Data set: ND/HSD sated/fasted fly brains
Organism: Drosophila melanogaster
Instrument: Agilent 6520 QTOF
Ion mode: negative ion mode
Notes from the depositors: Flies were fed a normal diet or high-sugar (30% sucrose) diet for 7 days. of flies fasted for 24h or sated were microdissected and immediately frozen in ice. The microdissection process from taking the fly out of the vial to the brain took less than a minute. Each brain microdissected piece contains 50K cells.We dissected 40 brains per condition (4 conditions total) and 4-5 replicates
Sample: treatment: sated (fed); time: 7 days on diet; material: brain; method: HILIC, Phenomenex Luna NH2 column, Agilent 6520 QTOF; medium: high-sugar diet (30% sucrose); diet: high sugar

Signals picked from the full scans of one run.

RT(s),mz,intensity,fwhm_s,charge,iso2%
1364,448.004,9.9e2,11,-,-
1364,255.231,9.4e2,13,-,-
1364,554.816,9.0e2,33,-,-
1364,560.807,7.8e2,50,1,-
1364,198.956,7.7e2,6,-,-
1364,456.968,6.9e2,14,-,-
1364,658.790,6.9e2,41,-,-
1365,293.890,2.0e3,11,-,-
1365,372.862,1.6e3,45,-,-
1365,291.085,1.1e3,16,-,-
1365,613.782,6.6e2,25,-,-
1366,186.978,9.6e2,12,-,-
1366,630.793,7.7e2,81,-,-
1366,377.995,6.9e2,18,-,-
1367,254.908,1.4e3,34,-,-
1367,413.874,1.2e3,7,-,-
1367,354.854,1.1e3,51,-,-
1367,413.822,9.8e2,30,-,-
1367,212.911,7.9e2,10,-,-
1367,176.981,7.5e2,9,-,-
1368,311.902,1.2e3,55,-,-
1368,176.931,1.2e3,43,-,-
1368,173.077,1.1e3,34,-,-
1368,255.235,8.2e2,55,-,-
1369,287.915,6.3e2,12,-,-
1370,996.011,1.1e3,190,-,-
1371,431.833,6.4e2,50,-,-
1372,596.811,9.7e2,17,-,-
1373,132.936,2.1e3,85,-,-
1373,114.927,1.2e3,96,-,-
1374,330.900,1.4e3,8,-,-
1374,157.123,1.2e3,37,-,-
1374,314.895,1.2e3,10,-,-
1374,155.061,8.5e2,119,-,-
1374,287.912,7.7e2,17,-,-
1375,455.834,1.1e3,53,-,-
1375,358.877,1.0e3,5,-,-
1375,344.072,6.7e2,12,-,-
1376,478.839,6.7e2,9,-,-
1377,134.973,1.0e3,41,-,-
1377,255.231,7.7e2,9,-,-
1377,152.932,7.3e2,17,-,-
1377,595.012,6.4e2,27,1,-
1378,760.767,9.4e2,40,-,-
1379,430.834,1.8e3,120,-,-
1379,259.920,1.8e3,12,-,-
1379,191.019,6.6e2,25,-,-
1380,339.899,6.4e2,12,-,-
1380,614.780,6.4e2,31,-,-
1381,176.932,1.3e3,35,-,-
1381,490.801,1.1e3,67,-,-
1381,413.873,1.0e3,6,-,-
1381,175.955,6.7e2,9,-,-
1382,314.891,1.0e3,26,-,-
1382,137.937,9.7e2,10,-,-
1382,358.882,8.5e2,6,-,-
1382,253.020,8.4e2,45,-,-
1383,259.923,1.5e3,7,-,-
1383,260.918,1.3e3,28,-,-
1383,339.896,8.7e2,53,-,-
1383,212.915,8.0e2,6,-,-
1384,272.883,1.4e3,12,-,-
1384,171.138,6.5e2,47,-,-
1385,432.832,7.2e2,21,-,-
1385,967.999,6.9e2,41,-,-
1385,672.754,6.4e2,38,1,-
1386,596.816,1.0e3,14,-,-
1386,176.979,7.2e2,16,-,-
1386,637.784,6.8e2,56,-,-
1387,252.923,1.6e3,66,-,-
1387,196.904,1.2e3,17,-,-
1387,379.909,8.1e2,20,-,-
1388,257.925,2.1e3,104,-,-
1388,596.805,1.1e3,11,-,-
1388,276.877,8.5e2,13,-,-
1388,276.930,7.4e2,41,-,-
1388,198.953,7.0e2,21,-,-
1389,343.996,1.5e3,30,-,-
1389,372.865,1.4e3,8,-,-
1389,658.794,7.2e2,13,-,-
1390,330.904,1.4e3,115,-,-
1391,682.790,1.1e3,64,-,-
1391,285.047,7.1e2,68,-,-
1392,622.821,9.0e2,61,-,-
1392,700.797,7.0e2,45,1,-
1392,516.802,6.6e2,22,-,-
1392,502.843,6.5e2,16,-,-
1393,520.846,1.3e3,64,-,-
1393,456.965,6.3e2,24,-,-
1394,233.043,7.8e2,15,-,-
1394,956.976,7.3e2,18,-,-
1395,415.874,1.5e3,119,-,-
1395,390.866,1.2e3,48,-,-
1395,272.879,1.1e3,21,-,-
1396,214.915,1.6e3,47,-,-
1396,157.125,1.1e3,25,-,-
1396,254.955,7.9e2,21,-,-
1397,318.890,1.7e3,12,-,-
1400,432.825,7.8e2,12,-,-
1401,442.870,1.0e3,74,-,-
1401,477.843,9.9e2,13,-,-
1401,595.804,7.2e2,6,-,-
1402,308.510,1.4e3,13,-,-
1404,380.905,1.4e3,63,-,-
1404,254.960,7.8e2,9,-,-
1405,577.819,1.8e3,78,-,-
1405,308.506,1.2e3,14,-,-
1405,478.836,9.4e2,12,-,-
1405,596.807,8.9e2,14,-,-
1405,595.788,8.2e2,11,-,-
1406,137.936,1.1e3,30,-,-
1406,413.825,9.9e2,8,-,-
1407,257.927,1.9e3,11,-,-
1407,371.868,9.3e2,45,-,-
1407,138.940,7.7e2,6,-,-
1407,550.766,7.6e2,7,-,-
1408,1002.924,1.1e3,7,-,-
1408,254.909,9.7e2,5,-,-
1408,520.852,8.5e2,5,-,-
1408,350.854,6.6e2,33,-,-
1409,196.906,9.0e2,13,-,-
1410,413.871,1.1e3,8,-,-
1412,457.832,1.9e3,88,-,-
1412,212.912,9.1e2,13,-,-
1413,439.874,1.7e3,83,-,-
1413,318.886,1.5e3,5,-,-
1413,186.975,7.2e2,14,-,-
1414,553.818,9.2e2,91,-,-
1414,198.954,8.6e2,39,-,-
1415,520.842,1.0e3,11,-,-
1415,276.930,6.3e2,17,-,-
1417,176.982,6.7e2,19,-,-
1418,257.926,1.9e3,16,-,-
1418,490.799,1.1e3,18,-,-
1418,657.791,1.0e3,52,-,-
1418,596.808,9.5e2,16,-,-
1419,442.867,9.5e2,14,-,-
1419,356.849,6.4e2,15,-,-
1421,150.943,7.8e2,17,-,-
1421,431.832,7.6e2,20,-,-
1422,657.787,6.4e2,7,-,-
1422,330.850,6.4e2,10,-,-
1423,196.903,1.1e3,8,-,-
1423,413.822,1.1e3,5,-,-
1423,413.872,9.8e2,6,-,-
1424,339.892,7.6e2,15,-,-
1425,364.889,1.0e3,78,-,-
1426,560.806,1.1e3,69,-,-
1426,176.931,9.4e2,25,-,-
1426,134.974,8.3e2,12,-,-
1427,380.905,1.5e3,31,-,-
1429,441.873,1.4e3,68,-,-
1430,354.854,1.0e3,28,-,-
1430,734.770,9.0e2,91,-,-
1430,98.953,8.6e2,67,-,-
1430,272.883,8.2e2,14,-,-
1431,553.817,9.0e2,53,-,-
1431,254.959,7.4e2,16,-,-
1431,640.781,7.2e2,78,-,-
1432,196.910,8.4e2,8,-,-
1433,374.855,1.1e3,76,-,-
1433,442.018,7.7e2,21,-,-
1434,214.913,1.7e3,8,-,-
1434,455.835,1.4e3,135,-,-
1434,186.977,8.4e2,11,-,-
1435,260.921,1.2e3,22,-,-
1435,255.234,7.1e2,31,-,-
1435,630.799,6.9e2,22,-,-
1435,559.810,6.5e2,39,-,-
1436,138.936,1.1e3,42,-,-
1436,431.837,6.4e2,11,-,-
1437,786.760,7.2e2,36,-,-
1438,432.829,9.0e2,54,-,-
1438,551.817,6.8e2,13,-,-
1439,330.899,1.0e3,8,-,-
1439,390.864,7.7e2,18,-,-
1440,956.975,9.9e2,49,-,-
1440,537.805,8.7e2,64,-,-
1441,399.862,1.1e3,110,-,-
1442,314.890,9.3e2,25,-,-
1443,806.992,1.7e3,9,-,-
1443,272.880,1.1e3,8,-,-
1443,253.021,7.9e2,28,-,-
1443,196.935,6.8e2,6,-,-
1445,490.800,1.1e3,35,-,-
1445,956.979,7.1e2,8,-,-
1446,427.008,9.5e2,12,-,-
1446,285.049,7.1e2,6,-,-
1447,553.821,9.6e2,16,-,-
1447,272.884,8.9e2,7,-,-
1447,478.837,7.8e2,7,-,-
1447,330.850,6.4e2,10,-,-
1448,252.923,1.4e3,22,-,-
1449,538.803,6.4e2,30,-,-
1450,681.792,7.7e2,98,-,-
1451,416.870,1.0e3,10,-,-
1451,639.784,1.0e3,70,-,-
1452,372.863,1.5e3,65,-,-
1452,354.858,1.2e3,10,-,-
1452,596.813,1.2e3,40,-,-
1452,413.857,1.1e3,18,-,-
1453,380.903,1.3e3,8,-,-
1453,700.797,1.1e3,73,-,-
1453,176.045,8.8e2,21,-,-
1453,155.061,8.3e2,78,-,-
1453,595.789,8.1e2,7,-,-
1453,735.766,6.8e2,102,-,-
1453,150.938,6.6e2,6,-,-
1454,132.937,1.6e3,38,-,-
1454,458.830,1.5e3,184,-,-
1454,186.974,1.1e3,5,-,-
1454,353.858,9.8e2,89,-,-
1454,691.976,8.3e2,19,-,-
1454,502.837,8.3e2,45,-,-
1454,684.794,6.4e2,12,-,-
1455,214.916,1.6e3,39,-,-
1455,657.793,1.3e3,106,-,-
1455,442.871,1.3e3,72,-,-
1455,197.039,1.1e3,62,-,-
1455,501.838,1.1e3,135,-,-
1455,114.928,8.0e2,14,-,-
1455,967.997,6.9e2,49,-,-
1456,254.907,1.4e3,51,-,-
1456,413.823,1.2e3,10,-,-
1456,260.919,1.2e3,28,-,-
1456,371.868,1.1e3,32,-,-
1456,760.768,1.0e3,145,-,-
1456,114.925,7.9e2,18,-,-
1456,400.857,6.9e2,10,-,-
1457,138.938,1.2e3,32,-,-
1458,330.905,1.1e3,30,-,-
1458,272.885,8.0e2,12,-,-
1458,595.801,7.9e2,17,-,-
1458,176.047,7.3e2,35,-,-
1458,478.838,6.7e2,18,-,-
1458,759.773,6.6e2,22,-,-
1458,255.236,6.5e2,14,-,-
1459,176.929,1.7e3,8,-,-
1459,580.814,1.6e3,113,-,-
1459,330.902,1.4e3,8,-,-
1459,212.914,1.0e3,30,-,-
1459,759.768,6.9e2,57,-,-
1460,430.834,1.6e3,42,1,-
1460,354.854,9.9e2,9,-,-
1461,311.903,1.4e3,58,-,-
1461,272.880,1.4e3,20,-,-
1461,176.932,1.3e3,25,-,-
1461,285.049,8.4e2,20,-,-
1461,630.796,6.8e2,15,1,49
1462,390.868,8.8e2,19,-,-
1462,343.994,7.8e2,17,-,-
1462,699.796,7.5e2,31,-,-
1463,314.891,1.1e3,6,-,-
1463,364.891,9.5e2,42,-,-
1463,621.824,7.2e2,73,-,-
1464,374.854,1.2e3,20,-,-
1465,330.845,8.1e2,13,-,-
1465,762.772,6.8e2,8,-,-
1465,864.742,6.6e2,14,-,-
1465,255.232,6.5e2,6,-,-
1466,176.979,6.8e2,13,-,-
1467,734.770,1.0e3,103,-,-
1467,354.857,1.0e3,21,-,-
1467,150.942,6.8e2,10,-,-
1470,287.912,6.6e2,40,-,-
1471,252.926,1.2e3,14,-,-
1473,288.909,1.1e3,7,-,-
1473,623.823,6.8e2,42,-,-
1475,330.907,1.1e3,9,-,-
1475,138.940,9.6e2,9,-,-
1476,374.858,1.0e3,11,-,-
1476,640.786,7.0e2,30,-,-
1478,380.906,1.6e3,66,-,-
1478,311.906,1.1e3,16,-,-
1479,311.902,1.2e3,14,-,-
1479,254.907,9.0e2,9,-,-
1479,658.790,8.1e2,21,-,-
1479,1002.930,7.7e2,5,-,-
1480,353.858,1.1e3,16,-,-
1481,138.936,9.3e2,6,-,-
1481,432.834,6.7e2,21,-,-
1482,880.023,1.8e3,27,-,-
1482,1000.922,1.1e3,57,-,-
1482,416.868,1.1e3,6,-,-
1482,691.974,9.4e2,5,-,-
1482,544.845,7.0e2,65,-,-
1482,332.887,6.6e2,7,-,-
1482,683.786,6.5e2,57,-,-
1482,597.815,6.5e2,15,-,-
1484,658.786,7.8e2,16,-,-
1484,374.852,7.5e2,10,-,-
1485,252.922,1.2e3,19,-,-
1485,254.904,9.0e2,5,-,-
1486,379.908,9.1e2,41,-,-
1486,1002.916,8.6e2,9,-,-
1487,477.839,1.3e3,147,-,-
1487,186.976,8.0e2,8,-,-
1487,581.812,6.7e2,21,-,-
1488,553.813,9.5e2,22,-,-
1488,701.795,7.0e2,52,-,-
1488,681.796,6.5e2,9,-,-
1489,288.907,1.5e3,8,-,-
1489,364.888,7.8e2,12,-,-
1489,716.758,7.3e2,112,-,-
1490,138.938,8.0e2,20,-,-
1491,390.867,1.0e3,49,-,-
1492,537.810,6.4e2,15,-,-
1494,257.923,1.8e3,30,-,-
1494,413.859,1.2e3,21,-,-
1494,560.805,9.3e2,22,-,-
1494,176.045,7.5e2,13,-,-
1495,374.857,8.5e2,21,-,-
1495,378.989,7.1e2,74,-,-
1496,596.812,1.1e3,21,-,-
1496,353.855,7.1e2,6,-,-
1497,501.842,1.0e3,9,-,-
1497,270.928,9.0e2,25,-,-
1497,621.824,7.2e2,35,-,-
1499,623.819,6.7e2,13,-,-
1500,288.908,1.1e3,6,-,-
1500,166.025,8.1e2,12,-,-
1500,272.883,7.9e2,11,-,-
1500,364.894,6.4e2,8,-,-
1501,983.995,6.7e2,19,-,-
1502,520.851,1.0e3,8,-,-
1502,413.876,1.0e3,15,-,-
1502,658.793,9.4e2,17,-,-
1503,314.892,7.0e2,6,-,-
1504,254.907,1.0e3,28,-,-
1504,759.768,8.3e2,63,-,-
1506,379.910,7.5e2,16,-,-
1507,516.803,7.5e2,7,-,-
1509,210.918,2.1e3,7,-,-
1509,260.917,9.9e2,6,-,-
1509,967.998,6.9e2,17,-,-
1510,364.889,7.3e2,24,-,-
1510,275.880,7.0e2,31,-,-
1511,700.799,9.8e2,29,-,-
1511,553.815,7.2e2,7,-,-
1512,596.818,1.1e3,15,-,-
1512,138.939,7.2e2,9,-,-
1513,196.906,8.9e2,21,-,-
1513,595.799,7.1e2,6,-,-
1513,459.831,6.4e2,14,-,-
1514,186.977,8.9e2,12,-,-
1514,561.809,6.5e2,16,-,-
1517,630.797,7.3e2,21,-,-
1518,254.958,7.4e2,30,-,-
1519,457.834,1.9e3,13,-,-
1519,260.920,1.1e3,50,-,-
1519,176.932,9.1e2,26,-,-
1519,442.867,8.8e2,8,-,-
1519,581.814,6.7e2,26,-,-
1520,353.857,9.6e2,21,-,-
1523,596.812,1.1e3,11,-,-
1523,379.906,8.8e2,25,-,-
1524,374.857,1.1e3,13,-,-
1524,432.831,9.4e2,38,-,-
1524,838.742,7.2e2,82,-,-
1525,285.050,8.8e2,26,-,-
1526,138.937,1.1e3,15,-,-
1526,399.862,1.1e3,49,-,-
1527,214.912,1.5e3,12,-,-
1527,415.873,1.5e3,47,-,-
1527,176.929,9.9e2,11,-,-
1527,275.881,8.1e2,13,-,-
1527,332.889,7.4e2,12,-,-
1527,593.776,6.6e2,35,-,-
1528,413.862,1.3e3,9,-,-
1528,596.818,1.3e3,26,-,-
1528,358.878,1.1e3,14,-,-
1528,252.922,1.0e3,10,-,-
1529,311.904,1.4e3,35,-,-
1529,699.794,8.3e2,22,-,-
1529,186.975,8.2e2,11,-,-
1529,134.972,7.3e2,40,-,-
1530,399.868,1.0e3,7,-,-
1530,198.952,7.9e2,5,-,-
1531,288.911,1.7e3,42,-,-
1531,612.785,1.2e3,35,-,-
1531,554.815,1.0e3,66,-,-
1531,330.847,7.9e2,14,-,-
1531,630.792,7.7e2,21,-,-
1531,581.818,7.1e2,9,-,-
1532,196.908,1.1e3,26,-,-
1532,339.895,1.1e3,18,-,-
1532,155.062,9.9e2,32,-,-
1532,639.783,9.1e2,59,-,-
1532,623.819,7.6e2,32,-,-
1532,313.899,6.6e2,5,-,-
1532,306.075,6.6e2,16,-,-
1533,330.903,1.4e3,51,-,-
1533,431.835,8.9e2,61,-,-
1533,390.866,8.5e2,13,-,-
1534,519.849,2.0e3,207,-,-
1534,520.847,1.5e3,155,-,-
1534,272.879,9.1e2,18,-,-
1534,681.794,7.5e2,48,-,-
1534,356.847,7.2e2,27,-,-
1534,559.808,7.1e2,7,-,-
